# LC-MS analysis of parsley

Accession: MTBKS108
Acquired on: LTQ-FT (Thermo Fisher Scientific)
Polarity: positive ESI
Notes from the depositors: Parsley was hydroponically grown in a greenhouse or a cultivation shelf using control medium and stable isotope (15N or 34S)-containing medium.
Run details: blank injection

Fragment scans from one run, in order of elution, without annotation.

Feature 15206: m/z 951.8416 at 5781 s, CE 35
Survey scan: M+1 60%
ms2 <- data.frame(mz = c(431.2171, 432.1721, 433.1366, 641.7924, 671.8443, 684.0350, 697.6086, 698.6163, 699.7156, 702.6474, 934.4456, 935.3228, 936.8223, 937.8474),
  intensity = c(5, 4, 5, 2, 3, 5, 8, 23, 6, 8, 2, 3, 100, 23))

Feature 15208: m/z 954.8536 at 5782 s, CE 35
ms2 <- data.frame(mz = c(312.3373, 432.3544, 433.3167, 451.9153, 590.1396, 643.7100, 671.6387, 672.4847, 685.2032, 686.1970, 698.7784, 699.7462, 700.7479, 702.4266, 703.3281, 757.4930, 867.8751, 874.4587, 913.9833, 917.6542, 919.0303, 934.2293, 935.4014, 936.5928, 937.8892, 938.9016, 949.8904),
  intensity = c(3, 5, 4, 2, 3, 3, 5, 3, 8, 3, 11, 23, 5, 9, 5, 3, 2, 2, 2, 3, 4, 2, 3, 7, 100, 14, 3))

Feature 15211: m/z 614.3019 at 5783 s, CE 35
ms2 <- data.frame(mz = c(264.8581, 287.2161, 293.2049, 295.0320, 315.1577, 330.1157, 351.0889, 358.8734, 365.4114, 367.4201, 369.2811, 371.3417, 397.2943, 411.3812, 413.3474, 415.4164, 429.4455, 449.6833, 463.4327, 509.6545, 530.5296, 532.2511, 533.6154, 539.4183, 547.5646, 565.5791, 567.7125, 568.6326, 571.9372, 573.3325, 578.0468, 578.7205, 582.5390, 595.5888, 596.6467, 597.5032),
  intensity = c(11, 9, 7, 7, 8, 7, 8, 11, 12, 9, 7, 9, 7, 6, 7, 29, 6, 9, 9, 8, 8, 8, 6, 9, 10, 13, 59, 22, 6, 9, 8, 10, 14, 100, 68, 71))

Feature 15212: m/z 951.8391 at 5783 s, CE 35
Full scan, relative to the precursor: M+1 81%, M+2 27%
ms2 <- data.frame(mz = c(431.1203, 432.1591, 433.1232, 449.1899, 450.2236, 653.7431, 654.8190, 671.7136, 682.6356, 684.2879, 697.6721, 698.7258, 699.7194, 701.2750, 702.3504, 935.1492, 936.2554, 936.8946, 937.9888),
  intensity = c(4, 4, 3, 3, 5, 2, 2, 3, 3, 4, 13, 21, 10, 2, 12, 5, 10, 100, 34))

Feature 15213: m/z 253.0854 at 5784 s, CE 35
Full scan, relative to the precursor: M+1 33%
ms2 <- data.frame(mz = c(95.0735, 99.0979, 105.1127, 107.0845, 108.9845, 111.0311, 123.0716, 129.0823, 133.0373, 140.8868, 151.0467, 152.0749, 159.1142, 161.1191, 165.0556, 167.1550, 168.9743, 174.9987, 177.0716, 178.9441, 180.8768, 182.0457, 183.0145, 185.1567, 191.0143, 193.1274, 195.1511, 206.9416, 209.1693, 211.8264, 217.2527, 225.1726, 234.1104, 235.2194, 238.1408, 239.2595),
  intensity = c(4, 3, 3, 3, 3, 3, 6, 13, 5, 2, 100, 9, 4, 5, 2, 5, 8, 4, 4, 9, 3, 4, 9, 5, 5, 4, 11, 6, 6, 8, 9, 26, 6, 48, 20, 3))

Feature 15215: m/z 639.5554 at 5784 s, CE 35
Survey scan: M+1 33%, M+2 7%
ms2 <- data.frame(mz = c(190.8618, 205.1850, 282.3463, 314.2761, 319.1824, 345.3372, 359.7924, 370.2963, 372.4543, 373.4559, 386.8051, 388.4417, 389.3695, 390.3690, 404.8616, 406.1088, 407.1244, 407.8866, 408.8907, 431.2912, 459.4115, 509.5038, 511.2466, 539.6408, 553.5048, 554.4025, 581.6555, 594.5817, 595.7174, 596.4794, 605.3615, 611.5405, 612.5531, 613.4388, 622.5810, 623.6125),
  intensity = c(6, 6, 13, 5, 7, 7, 11, 21, 10, 10, 7, 36, 40, 100, 7, 13, 37, 46, 18, 6, 6, 6, 5, 7, 5, 5, 6, 9, 19, 5, 5, 5, 28, 11, 99, 70))

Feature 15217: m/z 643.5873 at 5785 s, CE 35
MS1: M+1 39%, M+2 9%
ms2 <- data.frame(mz = c(307.2921, 313.3285, 323.3308, 328.1417, 331.2351, 372.2553, 373.1365, 374.2631, 389.2806, 390.3279, 391.4691, 392.4629, 432.3082, 459.1212, 466.3218, 509.0170, 539.3187, 559.4739, 562.5414, 569.1390, 581.5644, 583.3420, 584.5605, 585.6835, 594.7551, 596.8758, 597.8673, 607.3839, 608.8823, 611.7481, 614.0528, 616.2805, 622.7652, 625.2056, 625.8387, 626.5488),
  intensity = c(6, 12, 7, 6, 9, 9, 11, 6, 25, 15, 21, 17, 6, 6, 7, 9, 10, 7, 10, 11, 12, 7, 8, 27, 6, 13, 8, 15, 7, 7, 7, 9, 7, 100, 53, 16))

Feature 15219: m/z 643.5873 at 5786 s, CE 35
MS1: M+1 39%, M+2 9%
ms2 <- data.frame(mz = c(264.9902, 283.2150, 331.2541, 371.3389, 415.2999, 441.2856, 459.3020, 485.2065, 509.3754, 523.2482, 561.3995, 567.9236, 573.0972, 577.2122, 587.0979, 597.8755, 599.4874, 601.5841, 608.6899, 625.7308, 626.7623, 627.5917),
  intensity = c(4, 4, 2, 4, 5, 2, 100, 2, 2, 9, 2, 6, 3, 4, 4, 3, 3, 5, 4, 7, 23, 5))

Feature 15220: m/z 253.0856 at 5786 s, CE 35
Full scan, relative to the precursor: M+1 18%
ms2 <- data.frame(mz = c(76.9492, 83.0467, 95.1248, 103.0022, 104.9324, 108.9657, 114.9283, 123.0211, 125.1151, 128.9978, 151.0035, 152.1124, 152.9704, 159.1419, 161.0373, 166.9872, 169.1883, 175.1438, 179.0703, 195.1655, 197.1375, 207.0477, 208.9708, 210.1205, 211.2201, 212.1009, 217.2559, 225.0313, 226.2194, 233.2551, 234.0929, 235.1469, 236.1124, 238.1178, 239.1913, 250.9547),
  intensity = c(2, 3, 4, 2, 3, 5, 3, 6, 4, 10, 100, 5, 4, 6, 3, 4, 4, 6, 7, 10, 9, 5, 5, 4, 12, 11, 12, 20, 3, 3, 4, 56, 3, 15, 5, 3))

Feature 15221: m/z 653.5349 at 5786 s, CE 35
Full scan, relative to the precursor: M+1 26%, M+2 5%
ms2 <- data.frame(mz = c(219.0925, 369.2595, 371.1913, 387.1590, 389.4634, 401.3616, 403.4009, 404.2609, 407.1412, 443.3929, 444.3749, 599.6212, 607.8997, 626.6701, 635.6395, 636.6452),
  intensity = c(2, 3, 2, 5, 4, 6, 12, 5, 2, 6, 2, 5, 4, 2, 100, 72))

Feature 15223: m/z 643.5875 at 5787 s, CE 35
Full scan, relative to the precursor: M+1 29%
ms2 <- data.frame(mz = c(255.2296, 265.1511, 287.2631, 290.8922, 318.3244, 335.3842, 354.6749, 376.2358, 389.3510, 391.4482, 392.3218, 402.9446, 408.8532, 410.0816, 432.8350, 434.4313, 489.5599, 501.0338, 513.3793, 553.4592, 575.9194, 578.9380, 583.5644, 585.5626, 596.8321, 598.0682, 599.2336, 607.4652, 613.3950, 614.7230, 615.6285, 616.8936, 624.6179, 625.5409, 626.3932, 634.6418),
  intensity = c(14, 12, 18, 7, 7, 22, 7, 12, 13, 14, 12, 11, 16, 8, 16, 8, 7, 8, 7, 7, 13, 10, 10, 11, 29, 7, 14, 19, 15, 9, 20, 8, 68, 100, 32, 7))

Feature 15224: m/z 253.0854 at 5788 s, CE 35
ms2 <- data.frame(mz = c(81.0992, 97.1245, 106.8676, 108.8837, 111.0074, 119.0403, 123.1267, 125.1379, 128.9704, 137.1160, 151.0063, 152.0909, 153.0155, 154.9646, 167.1223, 169.2091, 171.1174, 175.0149, 176.9108, 178.9833, 181.1752, 185.0475, 193.0687, 195.1810, 197.1227, 207.1684, 209.0817, 211.0711, 212.0722, 217.1363, 225.1936, 234.1870, 235.2144, 238.1473, 239.0380),
  intensity = c(2, 2, 3, 3, 2, 4, 4, 3, 8, 5, 100, 2, 2, 4, 4, 3, 3, 5, 2, 7, 2, 5, 5, 8, 9, 7, 2, 7, 7, 5, 16, 4, 30, 13, 3))

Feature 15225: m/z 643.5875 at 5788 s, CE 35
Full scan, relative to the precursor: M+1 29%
ms2 <- data.frame(mz = c(265.0428, 273.2665, 281.1128, 309.0944, 336.1954, 353.1243, 354.4113, 368.4079, 415.2526, 419.2171, 459.2643, 585.5535, 591.4726, 598.4514, 599.6959, 603.1041, 609.3578, 615.3321, 625.5786, 626.6138, 627.4753),
  intensity = c(3, 2, 2, 5, 3, 2, 2, 2, 3, 2, 100, 2, 3, 6, 4, 2, 3, 2, 12, 15, 15))

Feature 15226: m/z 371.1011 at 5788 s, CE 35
ms2 <- data.frame(mz = c(133.0865, 259.1152, 328.2557, 352.3193, 353.3366, 355.1134),
  intensity = c(2, 4, 5, 13, 12, 100))

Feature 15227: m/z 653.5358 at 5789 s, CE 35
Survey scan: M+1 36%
ms2 <- data.frame(mz = c(323.3301, 383.3314, 387.3577, 389.3608, 401.3722, 402.3042, 403.3887, 404.3776, 439.4395, 443.4231, 471.6801, 599.6329, 600.6754, 635.6166, 636.6401, 637.4250),
  intensity = c(7, 3, 8, 5, 5, 3, 11, 4, 3, 7, 2, 5, 2, 100, 52, 3))

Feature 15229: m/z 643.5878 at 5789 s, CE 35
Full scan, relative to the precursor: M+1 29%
ms2 <- data.frame(mz = c(221.2673, 222.9920, 227.2592, 235.0751, 308.3489, 331.2725, 335.3790, 372.2498, 373.3017, 389.2034, 390.3387, 391.3274, 392.4191, 407.7592, 408.7537, 411.4820, 428.4442, 431.3382, 446.1100, 450.9599, 509.4852, 510.9562, 541.5948, 585.6409, 586.6703, 596.7569, 597.7419, 599.4719, 601.7828, 607.2780, 611.2311, 612.8807, 614.9576, 624.9081, 625.6046, 626.4646),
  intensity = c(7, 8, 7, 7, 8, 20, 19, 13, 14, 24, 17, 9, 25, 15, 8, 7, 9, 11, 12, 14, 7, 8, 8, 9, 7, 11, 8, 13, 12, 15, 23, 8, 10, 88, 100, 55))

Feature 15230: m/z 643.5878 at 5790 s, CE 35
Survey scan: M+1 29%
ms2 <- data.frame(mz = c(220.9583, 264.9935, 287.1357, 327.2166, 331.2379, 352.9118, 371.2114, 415.1736, 453.0625, 459.3517, 463.3484, 499.4012, 545.2355, 576.4385, 584.4651, 585.6324, 598.3382, 608.4926, 609.3851, 625.5644, 626.6201, 627.3947),
  intensity = c(5, 3, 2, 4, 4, 2, 5, 3, 2, 100, 3, 2, 2, 2, 3, 3, 4, 2, 3, 10, 21, 15))

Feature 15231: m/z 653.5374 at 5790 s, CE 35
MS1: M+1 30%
ms2 <- data.frame(mz = c(323.3271, 383.4003, 385.4437, 387.2307, 389.4542, 401.2567, 403.4182, 404.3471, 443.4985, 471.5235, 599.5950, 600.6759, 611.7954, 617.5711, 635.6483, 636.6769),
  intensity = c(5, 3, 4, 7, 4, 4, 8, 3, 5, 2, 8, 3, 2, 3, 100, 55))

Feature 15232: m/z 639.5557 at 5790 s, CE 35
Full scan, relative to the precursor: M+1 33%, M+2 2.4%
ms2 <- data.frame(mz = c(189.1592, 190.9734, 205.0261, 219.0807, 220.1525, 249.2987, 282.3005, 283.3367, 319.2772, 369.3303, 370.3370, 371.2996, 372.4255, 387.2533, 388.1895, 389.3281, 390.3273, 391.2789, 406.3669, 407.0479, 407.8806, 408.7484, 409.3683, 507.5257, 579.6586, 581.5248, 594.5033, 595.3421, 596.3196, 605.6470, 609.6515, 612.5991, 613.6166, 622.5967, 623.5190, 624.1921),
  intensity = c(5, 6, 6, 11, 6, 7, 22, 7, 6, 7, 13, 10, 13, 20, 38, 50, 100, 23, 22, 18, 59, 17, 5, 5, 6, 5, 7, 24, 6, 5, 8, 35, 12, 92, 60, 16))

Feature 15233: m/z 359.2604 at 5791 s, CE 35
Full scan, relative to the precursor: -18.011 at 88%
ms2 <- data.frame(mz = c(106.0871, 184.1738, 233.1750, 247.2837, 251.2308, 265.2627, 315.3387, 341.3085),
  intensity = c(3, 2, 3, 5, 30, 6, 3, 100))

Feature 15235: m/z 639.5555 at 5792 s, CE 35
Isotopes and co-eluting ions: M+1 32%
ms2 <- data.frame(mz = c(187.0244, 191.0791, 201.1619, 204.9846, 219.0886, 233.0680, 247.2506, 312.7833, 322.8866, 331.2076, 369.3462, 370.3522, 371.2335, 387.2393, 388.6775, 389.3443, 390.3911, 404.7442, 407.0135, 407.9872, 429.9346, 431.3116, 467.5270, 553.4343, 566.8030, 571.1421, 581.4999, 594.0723, 594.8477, 597.6252, 608.4129, 611.5964, 612.5431, 621.6030, 622.5569, 623.3961),
  intensity = c(4, 4, 4, 11, 10, 4, 2, 4, 2, 2, 10, 8, 11, 52, 19, 91, 21, 4, 100, 8, 5, 3, 3, 3, 3, 2, 3, 2, 6, 2, 5, 14, 10, 71, 40, 10))

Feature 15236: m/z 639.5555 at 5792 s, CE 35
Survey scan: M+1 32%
ms2 <- data.frame(mz = c(205.0785, 207.0652, 219.1481, 249.1700, 283.2824, 319.0638, 369.2138, 370.2885, 371.2341, 372.3145, 387.1755, 388.1575, 389.3512, 390.3686, 391.3900, 393.1867, 406.2898, 407.2057, 407.9789, 408.7734, 429.3625, 473.5803, 523.6930, 537.7852, 554.3724, 578.5696, 581.5934, 583.5082, 594.6578, 595.4940, 609.5723, 612.5620, 613.7076, 622.6917, 623.6086, 624.5020),
  intensity = c(5, 5, 7, 7, 8, 5, 9, 10, 11, 9, 19, 31, 43, 82, 30, 5, 18, 29, 52, 16, 4, 4, 4, 4, 4, 5, 6, 5, 14, 17, 7, 15, 11, 100, 50, 5))

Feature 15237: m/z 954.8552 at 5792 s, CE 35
ms2 <- data.frame(mz = c(377.4290, 431.3865, 432.4827, 433.3777, 562.5629, 641.7239, 643.6389, 663.7256, 671.6748, 683.7120, 699.3113, 699.9626, 700.7405, 702.5707, 703.4308, 806.8979, 829.9451, 853.6616, 882.2820, 907.9995, 909.6728, 936.0432, 937.0170, 937.8799, 938.9570, 954.8494),
  intensity = c(2, 7, 5, 7, 3, 3, 6, 2, 4, 3, 26, 10, 5, 5, 4, 2, 2, 2, 2, 3, 4, 4, 8, 100, 38, 13))

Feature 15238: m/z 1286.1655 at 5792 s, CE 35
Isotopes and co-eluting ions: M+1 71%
ms2 <- data.frame(mz = c(568.1926, 637.9459, 885.4626, 974.0305, 974.8030, 987.7286, 1006.0167, 1100.2230, 1113.0236, 1231.8118, 1234.9695, 1255.9377, 1268.1217, 1283.3486),
  intensity = c(22, 61, 11, 10, 27, 17, 22, 31, 15, 8, 100, 17, 24, 18))

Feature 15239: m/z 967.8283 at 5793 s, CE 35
ms2 <- data.frame(mz = c(324.2449, 431.3519, 432.1749, 433.4155, 445.7696, 447.2473, 489.9973, 529.8628, 636.7563, 669.6473, 680.1552, 683.6344, 684.6075, 685.4582, 686.2843, 695.8970, 698.6900, 699.6757, 700.6522, 701.6086, 712.4518, 738.1010, 772.8383, 849.6875, 853.0112, 874.9556, 880.2446, 890.2682, 907.8608, 921.6526, 931.6425, 946.1529, 948.8962, 949.8511, 950.8983, 951.8825),
  intensity = c(15, 8, 11, 11, 8, 8, 9, 17, 35, 19, 10, 17, 27, 19, 12, 12, 55, 24, 12, 16, 27, 9, 9, 8, 8, 12, 16, 8, 21, 23, 8, 8, 41, 14, 100, 37))

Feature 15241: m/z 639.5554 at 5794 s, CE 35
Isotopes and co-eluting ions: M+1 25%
ms2 <- data.frame(mz = c(189.1351, 201.1436, 205.0287, 219.0570, 249.1234, 282.3127, 331.2562, 359.2682, 369.3351, 370.2551, 371.3870, 372.3344, 387.2336, 388.2928, 389.3259, 390.3795, 404.4619, 406.1322, 406.9490, 407.8676, 430.0781, 513.3734, 594.8569, 595.6495, 599.1709, 611.7292, 612.7516, 621.5869, 622.4675, 623.3947),
  intensity = c(3, 2, 11, 7, 4, 3, 2, 3, 16, 5, 20, 4, 37, 13, 100, 22, 3, 11, 58, 14, 6, 2, 6, 4, 2, 18, 4, 56, 37, 10))

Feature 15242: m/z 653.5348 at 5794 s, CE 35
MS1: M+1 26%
ms2 <- data.frame(mz = c(265.2455, 323.3172, 383.3475, 387.3511, 389.3707, 401.4330, 403.2388, 425.3727, 443.4448, 599.5312, 607.1260, 616.5759, 617.4568, 621.2722, 635.0547, 635.6733),
  intensity = c(4, 3, 3, 4, 3, 5, 12, 2, 6, 6, 2, 2, 2, 3, 25, 100))

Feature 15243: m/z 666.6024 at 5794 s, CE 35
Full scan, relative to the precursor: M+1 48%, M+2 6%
ms2 <- data.frame(mz = c(232.7407, 305.9674, 311.3636, 326.8398, 337.3701, 389.2975, 397.4647, 406.8162, 415.1517, 417.0871, 423.2192, 428.4119, 445.7106, 453.5529, 455.0865, 468.9755, 482.5095, 494.5852, 522.5601, 563.7410, 580.0784, 607.4230, 608.5938, 612.6836, 613.4494, 621.9890, 623.6103, 625.4407, 632.5908, 637.0296, 640.6520, 641.3132, 642.1126, 649.5071, 650.5695, 651.4555),
  intensity = c(4, 4, 12, 9, 15, 5, 4, 8, 16, 6, 6, 14, 5, 5, 7, 7, 13, 5, 8, 4, 5, 5, 6, 5, 4, 23, 20, 7, 13, 5, 4, 5, 8, 16, 100, 4))

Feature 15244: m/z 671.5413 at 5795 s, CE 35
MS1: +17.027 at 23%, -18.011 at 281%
ms2 <- data.frame(mz = c(195.2279, 265.2252, 312.6786, 341.7131, 349.1088, 379.4056, 381.2607, 399.3695, 419.4594, 425.3565, 452.3847, 457.4938, 481.3367, 483.2808, 487.3492, 502.8763, 538.9064, 567.6126, 577.5445, 597.4885, 600.7764, 607.7025, 611.5397, 613.3878, 621.9277, 625.5311, 626.5795, 630.1883, 635.2047, 653.4515, 654.5599, 655.5744, 661.6241),
  intensity = c(4, 5, 4, 2, 3, 3, 3, 3, 15, 2, 2, 3, 3, 3, 3, 2, 2, 3, 3, 3, 3, 3, 6, 2, 3, 24, 5, 3, 7, 100, 4, 3, 3))

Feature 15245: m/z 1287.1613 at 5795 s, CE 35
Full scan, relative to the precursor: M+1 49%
ms2 <- data.frame(mz = c(478.0686, 744.7255, 956.2314, 976.1703, 992.2356, 994.9784, 1005.0356, 1066.6699, 1181.8926, 1228.0039, 1240.9084, 1244.3599),
  intensity = c(85, 9, 37, 19, 38, 59, 46, 27, 21, 46, 21, 100))
